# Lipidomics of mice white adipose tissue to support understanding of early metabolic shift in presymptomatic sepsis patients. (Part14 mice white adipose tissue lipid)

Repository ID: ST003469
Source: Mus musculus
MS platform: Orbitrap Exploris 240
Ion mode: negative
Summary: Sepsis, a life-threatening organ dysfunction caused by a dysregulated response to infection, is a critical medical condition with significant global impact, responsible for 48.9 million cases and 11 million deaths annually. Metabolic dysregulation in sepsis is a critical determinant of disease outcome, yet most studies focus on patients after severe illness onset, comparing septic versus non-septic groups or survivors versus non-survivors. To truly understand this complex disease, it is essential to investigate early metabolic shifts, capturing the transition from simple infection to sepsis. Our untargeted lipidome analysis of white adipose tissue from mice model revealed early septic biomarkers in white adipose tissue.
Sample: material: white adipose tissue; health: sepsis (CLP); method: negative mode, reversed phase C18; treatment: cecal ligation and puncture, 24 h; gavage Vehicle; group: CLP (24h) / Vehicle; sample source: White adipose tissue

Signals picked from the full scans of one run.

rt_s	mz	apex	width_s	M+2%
616	494.106	2.3e5	33	-
616	955.121	2.2e5	13	33
616	257.819	1.9e5	35	-
617	219.845	8.9e5	36	-
617	207.837	5.0e5	38	-
617	217.866	3.5e5	40	-
618	215.868	4.9e5	40	-
618	205.840	4.5e5	39	-
618	261.892	2.7e5	37	-
618	231.918	2.1e5	40	-
619	209.834	2.0e5	36	-
619	255.822	1.9e5	34	-
619	263.889	1.9e5	38	-
619	736.528	6.9e5	10	14
621	936.110	3.3e5	8	70
621	926.080	1.5e5	7	93
622	1086.129	4.5e5	10	73
622	756.314	4.3e5	11	-
622	1085.127	3.6e5	11	-
623	762.566	1.1e6	12	18
623	758.311	5.1e5	7	35
623	932.106	3.0e5	8	-
623	933.107	3.0e5	7	55
623	924.076	2.2e5	5	-
623	922.077	2.0e5	6	-
623	917.185	1.9e5	7	-
623	231.932	1.9e5	31	-
623	998.077	1.9e5	8	-
623	996.078	1.5e5	8	-
624	817.157	7.2e5	10	68
624	907.207	5.7e5	10	-
624	766.343	3.5e5	7	71
624	727.107	2.7e5	9	-
624	757.448	2.2e5	8	-
624	747.136	5.6e5	9	-
624	789.144	1.7e5	8	77
625	685.486	1.9e5	12	-
625	825.501	1.8e5	10	-
626	909.206	4.1e5	10	-
626	461.116	2.9e5	10	-
626	1112.150	2.8e5	9	-
626	1094.441	2.3e5	13	-
626	851.511	2.1e5	11	-
626	728.107	1.9e5	8	-
626	1193.158	1.7e5	14	-
626	1174.151	4.1e5	12	-
626	1130.175	3.1e5	11	-
626	748.135	2.6e5	8	-
626	880.519	2.4e5	10	-
626	886.578	2.3e5	12	-
627	1110.106	1.0e6	15	-
627	824.497	3.8e5	10	-
627	1122.179	3.1e5	9	-
627	1025.445	2.0e5	12	-
627	865.509	1.8e5	9	-
627	957.465	1.8e5	10	-
628	1121.136	3.9e5	14	-
628	1033.246	3.7e5	10	-
628	912.467	2.7e5	11	-
628	712.528	2.3e5	25	-
628	928.514	1.7e5	12	-
628	1131.119	1.6e5	13	-
628	241.056	8.1e5	11	-
628	964.483	7.0e5	11	19
628	1175.152	4.8e5	11	-
628	1026.450	3.2e5	12	-
628	911.462	2.8e5	12	-
628	886.479	2.0e5	10	-
628	201.071	1.7e5	10	-
628	1080.174	1.6e5	10	-
628	1182.129	1.6e5	12	105
629	240.058	1.0e6	10	10
629	224.027	9.2e5	10	-
629	1051.249	8.2e5	11	84
629	1166.121	6.8e5	12	48
629	864.506	3.4e5	12	-
629	1177.151	3.0e5	12	-
629	826.498	1.8e5	13	-
630	203.087	7.7e5	9	-
630	1047.240	3.7e5	12	-
630	203.074	3.4e5	8	-
630	1139.233	2.4e5	12	-
630	850.501	2.3e5	12	-
630	315.075	1.2e6	11	-
630	297.047	1.1e6	10	15
630	1129.174	6.9e5	13	-
630	902.512	4.6e5	12	-
630	1032.470	2.4e5	14	-
630	1146.198	2.0e5	10	-
630	940.483	1.6e5	10	-
631	225.025	5.6e5	11	-
631	810.525	3.5e5	16	-
632	1120.136	8.2e5	15	-
632	1164.122	4.7e5	14	-
632	872.496	2.5e5	17	-
632	1140.085	2.2e5	12	-
632	1137.246	2.2e5	10	-
632	1050.251	2.1e5	12	-
632	1046.240	7.3e5	12	-
632	1176.150	4.1e5	13	-
632	1142.085	3.8e5	14	92
632	1113.151	2.5e5	15	-
632	1102.115	1.7e5	14	-
632	1079.173	1.6e5	11	-
633	750.544	8.6e5	12	-
633	1071.145	1.6e5	15	-
633	1141.087	1.7e5	16	-
634	1026.171	3.3e5	9	-
635	840.612	5.0e5	12	14
635	1025.169	3.0e5	8	-
635	595.100	3.0e5	9	45
635	1028.168	2.0e5	11	-
635	860.542	1.7e5	10	-
639	893.155	4.8e5	11	-
639	1012.201	2.9e5	9	-
639	673.414	2.3e5	9	-
639	803.104	1.7e5	11	-
640	574.497	5.4e5	10	35
640	965.194	4.9e5	11	-
640	1011.200	2.8e5	10	-
640	857.568	1.7e5	11	-
641	601.516	3.9e5	10	12
641	652.513	3.7e5	9	8
641	663.385	2.3e5	10	64
641	876.145	1.9e5	10	-
641	877.138	1.7e5	12	-
641	894.155	4.3e5	11	54
641	1014.199	1.7e5	10	-
642	875.144	2.1e5	12	-
643	898.578	1.9e5	13	-
644	856.566	3.5e5	11	-
644	918.538	2.1e5	12	-
645	341.049	1.8e5	17	-
645	868.606	1.6e5	13	-
649	764.581	7.5e5	13	13
652	745.138	1.8e5	11	-
653	743.139	3.3e5	11	-
653	880.606	1.7e5	13	-
653	674.513	1.7e5	11	-
653	948.548	1.5e5	13	-
654	842.591	3.2e5	12	-
654	886.578	2.9e5	13	14
654	744.139	2.6e5	11	-
654	810.527	2.2e5	13	15
654	872.498	1.6e5	12	19
655	1131.132	2.0e5	12	-
655	856.607	8.7e5	15	15
656	845.640	4.1e5	12	19
656	953.122	3.3e5	13	67
657	1132.133	2.2e5	11	61
658	886.518	2.3e5	13	-
658	808.503	1.7e5	11	-
658	308.908	1.6e5	151	-
659	880.501	5.3e5	11	17
659	724.528	2.8e5	13	-
659	948.489	2.8e5	13	22
659	818.532	8.7e5	11	14
659	1072.167	4.6e5	10	56
661	1071.167	4.7e5	11	-
661	660.277	3.2e5	9	-
661	653.442	1.6e5	9	-
661	657.416	1.5e5	11	-
662	656.283	1.1e6	9	100
662	666.312	5.2e5	9	58
662	585.454	2.5e5	10	-
668	1026.162	9.4e5	21	-
668	1029.159	3.5e5	21	-
668	664.309	3.0e5	10	-
670	1025.162	9.9e5	21	-
670	844.606	1.6e5	23	-
672	790.596	8.1e5	19	15
676	730.539	1.9e5	12	-
677	776.556	3.2e5	29	-
679	1071.167	3.4e5	9	90
679	745.343	2.2e5	11	-
679	755.321	1.6e5	10	70
679	684.296	2.8e5	11	41
679	737.312	2.3e5	11	15
681	742.343	8.4e5	11	71
681	661.486	5.9e5	10	11
681	733.447	3.0e5	10	-
681	729.473	2.5e5	9	12
681	736.309	5.7e5	11	-
681	682.299	2.9e5	11	-
681	742.499	2.0e5	11	-
681	440.889	1.9e5	42	-
683	304.914	6.4e5	206	-
683	616.507	1.7e5	11	-
683	861.183	1.6e5	12	-
683	626.536	3.6e5	10	12
684	996.077	2.5e5	9	91
684	977.152	1.7e5	10	74
684	988.046	1.6e5	8	-
685	871.654	6.9e5	13	-
690	752.559	8.3e5	13	16
691	658.299	2.2e5	11	91
693	810.526	1.7e5	12	16
696	239.949	6.2e5	42	-
696	271.921	1.9e5	154	-
696	352.853	1.7e5	3	-
